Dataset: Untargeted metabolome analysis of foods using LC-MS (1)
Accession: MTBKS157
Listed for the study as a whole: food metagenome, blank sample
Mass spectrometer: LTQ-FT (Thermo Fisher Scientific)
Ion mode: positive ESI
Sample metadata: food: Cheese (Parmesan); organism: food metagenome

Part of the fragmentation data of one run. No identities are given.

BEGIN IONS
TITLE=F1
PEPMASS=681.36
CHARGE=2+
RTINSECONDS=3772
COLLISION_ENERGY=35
230.18 9
262.05 3
262.86 2
361.13 16
362.08 5
501.26 4
524.13 49
525.25 17
550.91 3
594.38 10
595.41 2
609.40 9
610.42 2
621.35 2
654.49 3
726.67 3
741.37 2
742.44 2
768.28 6
769.15 5
773.59 3
821.23 3
838.51 100
839.49 54
1001.54 23
1002.66 17
1132.31 48
1133.35 43
1134.50 2
END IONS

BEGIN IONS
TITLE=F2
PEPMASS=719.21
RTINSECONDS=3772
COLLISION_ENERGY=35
405.97 11
550.37 9
675.97 8
694.36 16
695.65 7
696.55 15
703.68 12
704.71 15
705.43 32
707.43 100
709.30 51
END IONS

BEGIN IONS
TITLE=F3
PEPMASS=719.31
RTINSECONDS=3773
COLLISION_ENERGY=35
405.94 15
522.36 12
681.77 13
685.55 11
692.40 11
696.64 30
698.32 15
704.16 29
705.37 14
706.46 34
707.43 100
709.06 67
709.99 21
END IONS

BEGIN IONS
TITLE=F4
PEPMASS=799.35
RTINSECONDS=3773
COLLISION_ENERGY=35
405.86 46
713.41 56
745.47 48
758.75 44
774.53 80
783.62 42
786.75 49
788.38 100
END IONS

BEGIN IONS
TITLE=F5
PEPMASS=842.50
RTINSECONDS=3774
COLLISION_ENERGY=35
326.75 15
441.21 4
473.29 9
508.37 8
617.53 5
632.14 5
660.42 22
669.26 7
695.52 29
697.38 12
711.32 9
714.41 17
727.06 6
740.07 18
746.74 9
756.62 20
788.80 30
797.68 37
798.69 10
805.37 25
810.80 4
813.96 100
824.42 6
828.69 11
832.46 4
END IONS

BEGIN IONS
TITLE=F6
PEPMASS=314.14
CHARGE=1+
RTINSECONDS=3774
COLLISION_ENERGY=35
120.07 3
165.98 14
268.03 100
296.10 55
END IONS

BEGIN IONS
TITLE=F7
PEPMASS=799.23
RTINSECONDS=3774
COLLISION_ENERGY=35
406.00 56
550.44 41
695.08 33
762.00 39
767.12 58
768.81 67
770.89 65
778.92 97
781.43 100
783.75 44
785.17 46
788.27 47
789.27 32
END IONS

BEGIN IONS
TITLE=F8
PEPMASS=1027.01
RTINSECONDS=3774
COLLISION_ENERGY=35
810.64 84
867.16 28
894.76 28
923.57 87
945.82 28
956.21 59
960.20 74
961.10 32
962.34 27
981.99 40
984.93 78
985.69 28
992.44 58
1001.39 100
1002.51 60
1006.48 66
1008.51 88
1009.36 51
1011.20 29
END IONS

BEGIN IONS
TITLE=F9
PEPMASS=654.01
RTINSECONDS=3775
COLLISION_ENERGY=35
405.99 52
522.30 46
526.38 39
550.60 100
600.82 29
630.62 27
633.98 59
634.91 68
635.67 40
636.63 78
638.51 93
642.45 31
643.87 92
644.60 28
END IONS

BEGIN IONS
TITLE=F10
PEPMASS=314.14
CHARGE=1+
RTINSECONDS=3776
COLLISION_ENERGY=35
166.10 13
268.07 100
296.01 48
END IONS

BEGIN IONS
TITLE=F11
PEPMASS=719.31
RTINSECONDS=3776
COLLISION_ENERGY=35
405.99 10
658.75 5
694.18 14
694.93 11
696.60 8
697.63 6
700.79 7
701.70 9
705.01 13
706.02 15
707.27 83
709.24 100
END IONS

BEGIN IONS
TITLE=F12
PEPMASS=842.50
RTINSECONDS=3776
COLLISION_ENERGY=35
473.59 12
503.40 13
556.40 6
571.48 3
598.41 11
626.33 7
630.45 17
661.72 5
667.88 22
695.65 28
697.34 3
714.65 18
717.49 11
728.54 13
735.62 6
797.44 3
807.85 21
811.25 48
813.76 7
816.16 41
817.05 18
817.91 18
825.16 100
828.71 59
829.53 13
END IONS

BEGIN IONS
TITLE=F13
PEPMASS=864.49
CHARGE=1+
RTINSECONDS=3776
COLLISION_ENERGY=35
495.32 3
594.47 4
604.47 4
705.56 8
751.49 100
752.49 11
802.69 2
END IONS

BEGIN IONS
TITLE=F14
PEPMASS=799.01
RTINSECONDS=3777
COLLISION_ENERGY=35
405.95 54
644.33 45
745.31 44
779.16 100
781.44 96
782.90 51
785.31 74
END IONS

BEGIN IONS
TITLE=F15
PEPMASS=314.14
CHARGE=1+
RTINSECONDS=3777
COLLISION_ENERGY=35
119.98 2
165.98 17
268.05 100
296.01 49
END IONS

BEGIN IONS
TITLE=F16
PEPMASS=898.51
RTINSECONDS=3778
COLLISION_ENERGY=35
805.47 45
810.51 100
811.57 60
821.08 30
859.86 26
864.82 38
868.87 24
869.62 24
881.09 59
882.99 33
884.69 45
887.70 25
END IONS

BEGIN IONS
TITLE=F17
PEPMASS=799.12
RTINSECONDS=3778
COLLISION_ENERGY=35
405.79 100
707.54 63
734.74 58
762.91 55
765.52 56
769.15 91
775.02 90
778.22 80
779.98 62
788.25 85
END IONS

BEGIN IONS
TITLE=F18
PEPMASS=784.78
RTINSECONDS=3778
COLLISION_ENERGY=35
658.73 40
714.86 43
725.59 31
740.63 100
743.18 70
765.13 51
768.70 37
773.91 71
774.74 40
776.61 37
END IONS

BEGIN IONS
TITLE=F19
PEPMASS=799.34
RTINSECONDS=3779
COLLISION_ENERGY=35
668.55 51
745.56 30
766.55 29
770.43 58
771.26 42
776.95 52
779.75 35
781.35 100
783.66 34
END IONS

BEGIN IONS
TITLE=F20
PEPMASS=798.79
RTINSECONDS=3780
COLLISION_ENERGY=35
550.26 32
667.90 26
713.37 33
742.58 33
766.93 100
769.39 54
771.10 67
777.62 49
779.48 40
783.66 38
784.86 57
END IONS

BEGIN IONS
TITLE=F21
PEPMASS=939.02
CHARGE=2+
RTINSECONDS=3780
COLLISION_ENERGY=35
496.36 8
566.24 11
583.49 43
626.11 8
707.64 11
725.46 16
742.23 18
752.23 8
799.46 8
809.46 13
831.04 8
838.50 10
839.95 24
864.63 27
875.07 8
880.44 22
889.58 100
907.84 11
908.63 33
919.59 12
920.63 12
921.70 20
969.49 17
1003.57 8
1033.76 14
1039.67 20
1152.58 21
1153.57 12
1195.87 18
1251.47 9
1253.68 18
1294.72 56
1295.87 11
1381.63 29
1482.83 30
1816.25 35
END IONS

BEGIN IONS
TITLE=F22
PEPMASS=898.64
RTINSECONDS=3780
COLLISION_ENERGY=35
788.83 39
810.67 100
811.59 62
821.76 28
835.00 33
853.06 27
864.78 72
874.16 80
878.93 52
880.74 27
882.91 32
884.80 32
END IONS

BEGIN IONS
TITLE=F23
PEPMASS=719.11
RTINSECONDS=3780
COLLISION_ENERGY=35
406.04 7
673.61 8
680.19 6
682.03 8
685.75 5
694.52 5
700.74 5
701.90 6
704.07 7
704.69 5
705.35 21
706.71 18
707.41 100
709.14 75
END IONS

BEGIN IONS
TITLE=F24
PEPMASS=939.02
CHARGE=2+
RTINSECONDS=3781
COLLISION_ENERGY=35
453.65 14
583.36 52
642.27 20
707.55 26
742.25 55
782.53 14
824.48 23
849.55 16
855.63 15
869.57 38
876.02 26
880.43 67
889.59 35
908.52 41
912.72 26
919.02 24
921.49 100
927.53 39
969.59 26
977.76 14
1010.55 37
1019.35 23
1020.05 48
1033.61 36
1039.50 27
1060.12 23
1075.89 31
1131.46 20
1152.78 66
1178.93 20
1276.71 35
1294.60 38
1349.72 14
1381.69 16
1430.37 15
1482.68 68
END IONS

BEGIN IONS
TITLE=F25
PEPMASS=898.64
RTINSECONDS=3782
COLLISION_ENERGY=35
810.60 100
811.62 40
821.57 32
830.70 35
835.38 29
848.13 29
859.54 35
861.97 43
864.85 64
869.33 67
874.40 91
878.83 49
881.05 94
882.86 33
883.94 28
END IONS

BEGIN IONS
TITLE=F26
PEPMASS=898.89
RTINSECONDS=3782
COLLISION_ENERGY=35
810.64 93
811.42 36
830.85 33
836.98 22
860.33 22
861.91 31
864.61 100
868.88 41
870.00 24
881.42 47
882.85 64
END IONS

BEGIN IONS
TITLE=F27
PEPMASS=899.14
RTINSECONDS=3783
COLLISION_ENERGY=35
739.21 24
742.55 19
810.47 87
811.59 32
830.98 26
835.39 25
859.56 24
863.60 26
864.87 38
869.39 58
878.53 19
881.30 100
882.69 22
884.91 19
END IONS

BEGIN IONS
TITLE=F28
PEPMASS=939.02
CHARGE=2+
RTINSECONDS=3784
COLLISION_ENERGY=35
583.39 16
731.13 8
742.00 16
771.25 9
781.66 23
840.02 12
850.38 18
875.42 16
880.61 8
889.31 55
899.58 9
908.57 20
921.28 53
927.08 23
969.57 9
977.67 13
997.29 28
1000.26 22
1027.38 18
1039.81 31
1049.11 13
1069.14 20
1150.64 12
1173.43 15
1175.72 18
1213.75 13
1253.60 16
1294.85 37
1381.47 10
1482.74 48
1581.70 9
1650.76 30
1817.85 100
1835.11 41
1862.71 17
1866.31 58
END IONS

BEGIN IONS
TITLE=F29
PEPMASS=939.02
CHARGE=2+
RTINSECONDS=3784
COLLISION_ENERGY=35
395.17 9
496.51 9
583.44 30
584.56 11
725.47 14
742.21 24
782.78 7
791.92 13
831.33 10
838.54 8
839.86 14
840.66 13
856.35 10
880.89 42
889.31 20
889.94 100
908.59 25
909.54 26
921.53 17
969.62 19
970.55 9
1039.51 12
1040.63 10
1152.65 26
1153.62 24
1195.62 11
1196.59 14
1253.58 9
1254.61 9
1294.71 32
1295.65 25
1364.74 7
1381.63 14
1382.58 19
1482.94 24
1483.79 20
END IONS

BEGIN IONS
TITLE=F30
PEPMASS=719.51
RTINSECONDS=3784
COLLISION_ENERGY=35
405.99 12
550.42 8
673.29 5
692.72 5
694.33 12
695.16 5
705.22 32
706.12 11
707.40 100
709.31 80
END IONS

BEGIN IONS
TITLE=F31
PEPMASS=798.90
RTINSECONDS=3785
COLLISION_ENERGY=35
405.94 40
667.57 29
745.30 39
746.29 39
767.31 35
769.35 30
778.51 26
785.16 100
788.20 39
END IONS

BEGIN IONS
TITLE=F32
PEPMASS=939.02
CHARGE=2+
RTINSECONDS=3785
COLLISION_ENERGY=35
478.42 20
583.39 66
725.24 33
742.18 20
767.21 31
821.01 27
827.45 26
830.82 41
837.64 27
861.40 20
875.05 30
880.78 70
889.47 79
908.44 100
916.90 26
920.39 37
921.74 46
966.40 49
969.58 20
984.42 47
994.72 54
1033.71 54
1039.58 53
1066.81 24
1073.27 21
1079.62 23
1152.71 48
1227.06 23
1253.91 26
1282.78 30
1284.38 46
1294.69 87
1381.98 21
1400.11 23
1464.78 20
1482.76 99
END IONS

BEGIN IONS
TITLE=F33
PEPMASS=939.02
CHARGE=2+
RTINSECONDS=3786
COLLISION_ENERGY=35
496.42 7
583.38 26
584.50 8
682.53 7
725.34 17
742.18 27
791.71 15
831.21 13
838.53 11
839.69 9
840.45 14
875.31 6
880.94 23
889.74 100
908.51 34
909.60 15
916.45 8
921.83 33
969.55 20
970.63 10
1039.50 14
1040.59 7
1152.58 31
1153.59 18
1195.52 7
1196.65 6
1253.60 10
1254.62 7
1276.88 6
1294.67 23
1295.66 21
1381.75 17
1382.71 19
1482.61 24
1483.72 20
1582.82 6
END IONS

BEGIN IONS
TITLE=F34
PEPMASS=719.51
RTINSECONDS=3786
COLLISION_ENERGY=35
406.00 18
550.19 7
681.09 9
683.06 7
685.54 9
690.68 10
691.50 7
692.48 7
696.84 14
705.31 53
706.20 18
707.42 100
708.44 21
709.31 89
710.32 15
END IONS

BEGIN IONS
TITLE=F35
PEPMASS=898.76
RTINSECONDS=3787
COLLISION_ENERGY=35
810.56 100
811.61 43
863.43 24
864.70 41
869.52 27
874.56 44
878.35 29
881.14 78
882.66 21
884.61 39
END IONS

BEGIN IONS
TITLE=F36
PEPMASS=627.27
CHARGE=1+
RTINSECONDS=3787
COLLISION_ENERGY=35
279.10 38
296.50 17
302.23 33
303.57 11
326.59 9
349.10 11
399.38 9
410.28 25
412.39 9
428.31 11
464.64 9
465.96 9
469.10 9
477.51 13
498.16 9
514.71 13
533.72 11
563.14 9
564.42 10
577.95 26
578.78 14
579.70 17
581.38 11
582.88 21
583.93 87
584.75 10
587.26 27
590.64 10
597.90 59
604.85 43
608.72 60
610.06 100
611.39 36
612.96 11
613.77 38
618.18 18
END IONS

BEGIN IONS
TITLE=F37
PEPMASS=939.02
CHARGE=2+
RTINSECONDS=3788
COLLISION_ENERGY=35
496.39 13
583.39 45
682.53 10
707.46 12
725.52 23
742.19 33
791.68 14
831.20 19
838.48 16
840.24 33
880.45 14
881.06 19
889.44 81
890.09 100
908.50 41
909.54 25
921.53 20
922.15 20
969.51 31
970.53 10
1039.54 21
1040.53 12
1152.65 38
1153.62 23
1195.72 23
1253.69 15
1294.71 46
1295.68 31
1381.66 34
1382.67 23
1464.67 13
1465.69 11
1482.10 10
1482.72 33
1483.74 33
1581.73 11
END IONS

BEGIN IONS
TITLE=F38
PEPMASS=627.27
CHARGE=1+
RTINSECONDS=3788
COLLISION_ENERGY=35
268.41 10
302.27 100
303.42 13
313.42 9
425.45 9
429.55 23
437.55 10
446.39 15
451.05 29
451.96 11
454.58 14
455.38 24
464.45 15
470.36 41
478.39 9
479.70 18
485.41 16
489.33 15
513.74 10
521.60 13
535.45 9
540.11 36
570.32 13
577.90 50
578.84 10
583.50 62
584.35 50
585.51 11
593.61 17
594.74 24
608.35 30
609.13 43
610.44 38
611.37 17
618.05 16
619.04 24
END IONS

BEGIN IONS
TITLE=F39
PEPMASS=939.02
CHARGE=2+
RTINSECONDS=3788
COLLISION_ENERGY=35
496.34 7
583.38 21
584.39 14
682.43 9
683.51 7
725.37 12
726.50 9
742.71 18
792.17 8
838.69 6
840.68 21
872.44 7
881.23 26
890.16 100
908.44 25
909.48 16
921.60 8
922.29 16
969.56 14
970.53 15
1039.66 8
1040.58 9
1152.52 11
1153.68 19
1154.65 7
1196.64 8
1254.74 6
1294.70 11
1295.70 26
1296.70 9
1381.72 7
1382.74 14
1383.78 6
1482.92 9
1483.82 21
1484.76 13
END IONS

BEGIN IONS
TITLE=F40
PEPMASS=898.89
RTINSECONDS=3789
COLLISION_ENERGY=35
667.77 38
743.01 25
745.90 32
810.54 67
811.53 42
816.07 38
856.20 25
857.78 30
860.18 24
861.72 28
862.96 24
864.91 58
874.84 53
880.83 32
882.94 100
884.28 38
END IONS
